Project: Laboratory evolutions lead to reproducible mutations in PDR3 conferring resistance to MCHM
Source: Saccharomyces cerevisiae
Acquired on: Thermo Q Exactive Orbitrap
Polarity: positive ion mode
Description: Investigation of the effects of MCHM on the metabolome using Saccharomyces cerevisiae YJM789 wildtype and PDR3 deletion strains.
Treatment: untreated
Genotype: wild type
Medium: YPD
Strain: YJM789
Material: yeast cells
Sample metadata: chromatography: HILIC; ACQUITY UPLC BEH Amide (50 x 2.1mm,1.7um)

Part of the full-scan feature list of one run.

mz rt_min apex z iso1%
74.531 3.15 9.8e5 - -
115.059 3.15 9.8e5 - -
95.546 3.15 9.2e5 - -
124.042 3.15 8.8e5 - -
74.033 3.15 7.1e5 - -
169.046 3.15 5.8e5 - -
82.014 3.15 5.6e5 - -
170.985 3.15 4.7e5 - -
180.022 3.15 4.5e5 - -
103.051 3.15 4.5e5 - -
111.969 3.15 3.9e5 - -
304.892 3.15 3.8e5 - -
83.038 3.15 3.6e5 - -
203.007 3.15 3.5e5 - -
92.041 3.15 3.3e5 - -
496.877 3.15 3.3e5 - -
255.939 3.15 3.1e5 - -
200.974 3.15 3.0e5 - -
83.537 3.15 2.8e5 - -
247.944 3.15 2.7e5 - -
209.946 3.15 2.6e5 - -
276.897 3.15 2.6e5 - -
176.972 3.15 1.8e5 - -
99.014 3.17 1.7e6 - -
415.854 3.17 1.6e6 3 49
130.522 3.17 1.5e6 - -
555.595 3.17 1.1e6 3 53
141.051 3.17 7.4e5 - -
110.026 3.17 6.7e5 - -
104.547 3.17 6.4e5 - -
122.521 3.17 5.6e5 - -
213.983 3.17 5.2e5 - -
53.019 3.17 5.2e5 - -
147.072 3.17 4.9e5 - -
175.492 3.17 4.7e5 - -
118.526 3.17 3.9e5 - -
104.049 3.17 3.9e5 - -
194.022 3.17 3.5e5 - -
137.526 3.17 3.4e5 - -
74.034 3.17 3.4e5 - -
139.963 3.17 3.1e5 - -
83.035 3.17 3.0e5 - -
409.890 3.17 2.9e5 - -
96.961 3.17 2.8e5 - -
386.195 3.17 2.4e5 - -
185.964 3.17 2.3e5 - -
251.192 3.17 2.3e5 - -
380.337 3.17 1.7e5 - -
264.967 3.18 6.2e5 - -
394.164 3.18 5.0e5 - -
97.969 3.18 4.5e5 - -
110.004 3.18 3.6e5 - -
222.017 3.18 3.6e5 - -
414.214 3.18 3.3e5 - -
110.028 3.18 2.4e5 - -
199.976 3.18 2.1e5 - -
156.966 3.18 1.7e5 - -
110.017 3.19 1.5e6 - -
190.112 3.19 1.5e6 3 34
524.882 3.19 3.9e5 - -
235.640 3.19 3.2e5 - -
147.971 3.19 2.0e5 - -
174.014 3.19 1.8e5 - -
144.982 3.21 2.7e6 1 6
115.016 3.21 2.1e6 - -
194.975 3.21 1.8e6 - -
102.510 3.21 1.5e6 - -
116.015 3.21 1.4e6 - -
103.508 3.21 1.0e6 - -
251.167 3.21 9.7e5 - -
156.593 3.21 9.2e5 - -
93.505 3.21 6.7e5 - -
249.458 3.21 6.7e5 3 40
104.508 3.21 6.7e5 - -
408.543 3.21 6.5e5 - -
153.501 3.21 6.2e5 - -
192.124 3.21 6.0e5 - -
167.780 3.21 5.7e5 - -
149.953 3.21 4.7e5 - -
393.914 3.21 4.6e5 - -
94.503 3.21 4.4e5 - -
95.502 3.21 4.2e5 - -
119.014 3.21 3.5e5 - -
162.985 3.21 3.4e5 - -
258.187 3.21 3.3e5 - -
114.519 3.21 3.2e5 - -
193.999 3.21 1.5e5 - -
195.994 3.22 2.6e6 - -
223.161 3.22 6.4e5 - -
237.020 3.22 4.7e5 - -
499.268 3.22 4.6e5 - -
266.166 3.22 3.3e5 - -
162.785 3.22 3.2e5 - -
257.179 3.22 3.2e5 - -
317.507 3.22 3.0e5 - -
284.172 3.22 2.7e5 - -
305.519 3.22 2.5e5 - -
208.653 3.23 1.6e6 2 21
279.165 3.23 1.5e6 3 41
199.132 3.23 1.4e6 - -
194.650 3.23 1.3e6 2 18
280.812 3.23 9.2e5 3 47
213.135 3.23 5.0e5 - -
252.163 3.23 3.4e5 - -
175.583 3.23 3.3e5 - -
130.102 3.23 3.2e5 - -
198.491 3.23 2.9e5 - -
189.980 3.23 2.9e5 - -
247.130 3.23 2.6e5 - -
143.778 3.23 2.5e5 - -
196.994 3.23 2.4e5 - -
154.967 3.23 2.3e5 - -
91.024 3.25 2.4e6 - -
82.023 3.25 1.7e6 - -
102.030 3.25 1.3e6 - -
430.433 3.25 9.4e5 - -
430.684 3.25 9.2e5 - -
573.576 3.25 5.7e5 - -
222.656 3.25 4.7e5 - -
490.580 3.25 4.4e5 3 79
102.049 3.25 4.3e5 - -
453.234 3.25 4.1e5 3 73
277.656 3.25 3.8e5 - -
273.174 3.25 3.8e5 - -
132.550 3.25 3.6e5 - -
206.127 3.25 1.9e5 - -
83.072 3.25 1.8e5 - -
312.943 3.26 2.1e6 - -
154.486 3.26 9.3e5 - -
260.925 3.26 5.7e5 - -
288.920 3.26 5.5e5 - -
259.171 3.26 5.5e5 - -
104.533 3.26 5.2e5 - -
70.511 3.26 4.3e5 - -
376.532 3.26 4.0e5 - -
125.046 3.26 4.0e5 - -
103.035 3.26 3.9e5 - -
340.834 3.26 3.5e5 - -
167.506 3.26 3.2e5 - -
123.548 3.26 3.1e5 - -
212.033 3.26 2.9e5 - -
113.538 3.26 2.3e5 - -
178.991 3.26 2.1e5 - -
576.908 3.26 2.1e5 - -
230.168 3.26 2.1e5 - -
125.001 3.26 1.9e5 - -
283.152 3.26 1.4e5 - -
296.971 3.27 2.6e6 1 7
145.515 3.27 2.6e6 1 12
103.032 3.27 2.5e6 - -
218.985 3.27 2.2e6 - -
70.013 3.27 2.1e6 - -
112.039 3.27 1.9e6 - -
123.046 3.27 1.8e6 - -
155.505 3.27 1.8e6 - -
185.024 3.27 1.8e6 - -
255.944 3.27 1.8e6 - -
91.028 3.27 1.6e6 - -
130.509 3.27 1.6e6 - -
171.006 3.27 1.6e6 - -
143.061 3.27 1.2e6 - -
271.917 3.27 1.2e6 - -
146.500 3.27 1.2e6 - -
84.960 3.27 1.1e6 - -
83.518 3.27 1.0e6 - -
166.028 3.27 1.0e6 - -
151.023 3.27 9.8e5 - -
113.534 3.27 9.4e5 - -
190.505 3.27 9.3e5 - -
163.491 3.27 8.5e5 - -
143.997 3.27 8.1e5 - -
248.995 3.27 7.5e5 - -
106.029 3.27 7.4e5 - -
79.019 3.27 6.4e5 - -
168.010 3.27 5.8e5 - -
103.533 3.27 5.8e5 - -
143.011 3.27 5.6e5 - -
169.991 3.27 5.6e5 - -
167.515 3.27 5.6e5 - -
205.515 3.27 5.5e5 - -
240.162 3.27 5.3e5 - -
82.020 3.27 5.2e5 - -
92.523 3.27 5.1e5 - -
144.992 3.27 5.0e5 - -
226.146 3.27 4.9e5 - -
178.997 3.27 4.9e5 - -
100.033 3.27 4.9e5 - -
260.011 3.27 4.6e5 - -
177.091 3.27 4.6e5 - -
457.237 3.27 4.4e5 - -
56.966 3.27 4.0e5 - -
176.516 3.27 3.9e5 - -
154.005 3.27 3.9e5 - -
126.542 3.27 3.5e5 - -
273.955 3.27 3.4e5 - -
109.042 3.27 3.4e5 - -
82.519 3.27 3.3e5 - -
225.030 3.27 3.2e5 - -
260.675 3.27 3.2e5 - -
181.491 3.27 3.1e5 - -
116.002 3.27 2.9e5 - -
256.645 3.27 2.8e5 - -
184.003 3.27 2.6e5 - -
177.958 3.27 2.5e5 - -
176.084 3.27 2.5e5 - -
231.992 3.27 2.5e5 - -
185.001 3.27 2.5e5 - -
129.979 3.27 2.4e5 - -
170.575 3.27 2.2e5 - -
410.857 3.27 2.1e5 - -
106.992 3.27 2.0e5 - -
174.002 3.27 2.0e5 - -
301.951 3.27 1.6e5 - -
171.553 3.29 1.9e6 - -
120.542 3.29 1.4e6 - -
260.002 3.29 9.8e5 - -
227.046 3.29 9.7e5 - -
336.155 3.29 7.7e5 - -
192.999 3.29 6.5e5 - -
121.040 3.29 6.3e5 - -
173.117 3.29 5.7e5 - -
237.176 3.29 5.2e5 - -
157.029 3.29 5.0e5 - -
576.302 3.29 4.8e5 2 55
162.547 3.29 4.6e5 - -
200.985 3.29 3.8e5 - -
191.089 3.29 3.8e5 - -
118.047 3.29 3.7e5 - -
109.035 3.29 3.5e5 - -
187.527 3.29 3.2e5 - -
146.016 3.29 3.1e5 - -
191.023 3.29 3.1e5 - -
414.551 3.29 3.1e5 3 119
112.535 3.29 2.7e5 - -
115.035 3.29 2.5e5 - -
109.532 3.29 2.5e5 - -
214.918 3.29 2.3e5 - -
80.989 3.29 2.3e5 - -
177.977 3.29 1.6e5 - -
151.039 3.30 1.4e6 - -
123.546 3.30 8.1e5 - -
304.128 3.30 7.2e5 3 47
218.975 3.30 6.8e5 - -
384.537 3.30 5.5e5 3 78
167.005 3.30 5.0e5 - -
112.036 3.30 5.0e5 - -
125.535 3.30 4.5e5 - -
185.104 3.30 3.9e5 - -
358.513 3.30 3.1e5 - -
175.501 3.30 3.0e5 - -
102.023 3.30 2.9e5 - -
246.659 3.30 2.2e5 - -
102.005 3.30 1.9e5 - -
436.715 3.31 1.2e6 2 50
83.064 3.31 8.5e5 - -
187.642 3.31 6.4e5 - -
495.912 3.31 5.5e5 3 92
479.580 3.31 5.1e5 3 68
366.212 3.31 4.7e5 - -
102.040 3.31 4.0e5 - -
193.974 3.31 3.6e5 - -
381.672 3.31 3.1e5 - -
193.492 3.31 2.8e5 - -
354.717 3.31 2.7e5 - -
192.988 3.31 2.7e5 - -
159.024 3.31 2.5e5 - -
129.555 3.31 2.2e5 - -
181.040 3.31 2.2e5 - -
142.034 3.31 2.2e5 - -
127.545 3.31 1.9e5 - -
264.151 3.31 1.2e5 - -
310.155 3.33 1.6e6 3 48
102.038 3.33 1.4e6 - -
739.359 3.33 7.2e5 3 118
464.728 3.33 5.1e5 2 48
462.569 3.33 4.5e5 3 84
564.258 3.33 3.8e5 - -
462.540 3.33 3.3e5 - -
387.187 3.33 2.5e5 - -
331.518 3.34 1.4e6 3 48
123.046 3.34 1.4e6 - -
353.193 3.34 1.3e6 3 50
94.546 3.34 8.3e5 - -
582.240 3.34 5.0e5 - -
201.645 3.34 4.2e5 - -
350.691 3.34 3.8e5 - -
115.087 3.34 3.0e5 - -
390.508 3.34 2.8e5 - -
172.054 3.34 2.5e5 - -
119.037 3.34 2.1e5 - -
150.059 3.34 2.0e5 - -
496.773 3.35 1.8e6 2 49
120.066 3.35 1.7e6 - -
568.618 3.35 5.6e5 3 83
419.883 3.35 4.8e5 3 62
453.554 3.35 3.9e5 3 54
222.463 3.35 3.8e5 - -
209.624 3.35 2.9e5 - -
195.621 3.35 2.4e5 - -
196.994 3.35 2.1e5 - -
329.834 3.37 2.3e6 3 45
357.513 3.37 1.3e6 3 52
162.437 3.37 1.1e6 3 19
730.015 3.37 5.6e5 3 135
494.247 3.37 5.1e5 - -
480.908 3.37 3.9e5 - -
557.500 3.37 3.4e5 - -
472.726 3.37 2.9e5 - -
230.449 3.37 2.7e5 - -
462.874 3.37 2.3e5 - -
179.098 3.37 1.7e5 - -
504.728 3.37 1.6e5 - -
242.617 3.38 2.2e6 2 21
244.133 3.38 1.5e6 3 40
473.237 3.38 9.5e5 3 64
166.114 3.38 9.2e5 - -
315.486 3.38 8.7e5 3 40
358.524 3.38 8.1e5 3 53
365.696 3.38 6.2e5 - -
491.757 3.38 5.0e5 2 76
492.572 3.38 3.8e5 3 65
229.148 3.38 2.4e5 - -
255.461 3.38 2.0e5 - -
537.283 3.38 1.9e5 - -
138.108 3.39 2.4e6 - -
328.174 3.39 1.3e6 3 48
259.146 3.39 7.6e5 - -
306.155 3.39 6.4e5 3 49
129.595 3.39 6.0e5 - -
245.143 3.39 5.2e5 - -
138.609 3.39 4.1e5 - -
454.227 3.39 2.1e5 - -
118.526 3.39 2.0e5 - -
280.680 3.39 1.5e5 - -
90.056 3.41 2.3e6 - -
116.071 3.41 2.0e6 - -
152.111 3.41 1.9e6 2 16
158.003 3.41 1.1e6 - -
202.629 3.41 7.2e5 - -
173.626 3.41 5.2e5 - -
449.541 3.41 4.7e5 - -
187.629 3.41 4.1e5 - -
275.208 3.41 3.6e5 - -
114.067 3.41 3.5e5 - -
372.180 3.41 3.1e5 - -
235.628 3.41 3.0e5 - -
230.635 3.41 2.8e5 - -
120.081 3.41 2.5e5 - -
244.793 3.41 2.2e5 - -
303.214 3.41 2.2e5 - -
129.066 3.41 2.1e5 - -
163.764 3.41 1.9e5 - -
204.087 3.41 1.6e5 - -
111.969 3.41 1.1e5 - -
166.087 3.42 1.4e6 - -
216.632 3.42 7.4e5 2 20
106.050 3.42 7.0e5 - -
362.844 3.42 4.7e5 - -
207.111 3.42 4.6e5 - -
217.794 3.42 3.8e5 - -
147.077 3.42 2.9e5 - -
422.513 3.42 2.8e5 - -
272.664 3.42 2.7e5 - -
188.632 3.42 2.7e5 - -
300.159 3.42 2.2e5 - -
326.188 3.42 2.1e5 - -
202.510 3.42 1.8e5 - -
171.077 3.42 1.7e5 - -
307.083 3.42 1.3e5 - -
193.504 3.42 1.1e5 - -
174.088 3.42 1.1e5 - -
182.112 3.43 3.2e5 - -
173.031 3.43 1.9e5 - -
193.114 3.43 1.8e5 - -
180.622 3.43 1.8e5 - -
178.108 3.43 1.8e5 - -
242.983 3.43 1.2e5 - -
265.112 3.43 1.1e5 - -
322.149 3.45 6.3e5 3 46
112.520 3.45 3.7e5 - -
181.624 3.45 2.7e5 - -
166.618 3.45 2.6e5 - -
202.635 3.45 2.4e5 - -
122.543 3.45 2.4e5 - -
216.140 3.45 1.9e5 - -
407.937 3.46 6.5e5 2 45
408.188 3.46 5.2e5 - -
246.133 3.46 2.9e5 - -
206.619 3.46 2.8e5 - -
260.124 3.46 2.6e5 - -
100.076 3.46 1.5e5 - -
195.627 3.46 1.5e5 - -
168.484 3.46 1.4e5 - -
193.930 3.46 1.3e5 - -
209.132 3.46 1.2e5 - -
198.018 3.46 1.1e5 - -
197.012 3.46 9.9e4 - -
94.547 3.47 4.8e5 - -
253.141 3.47 4.5e5 - -
90.009 3.47 4.4e5 - -
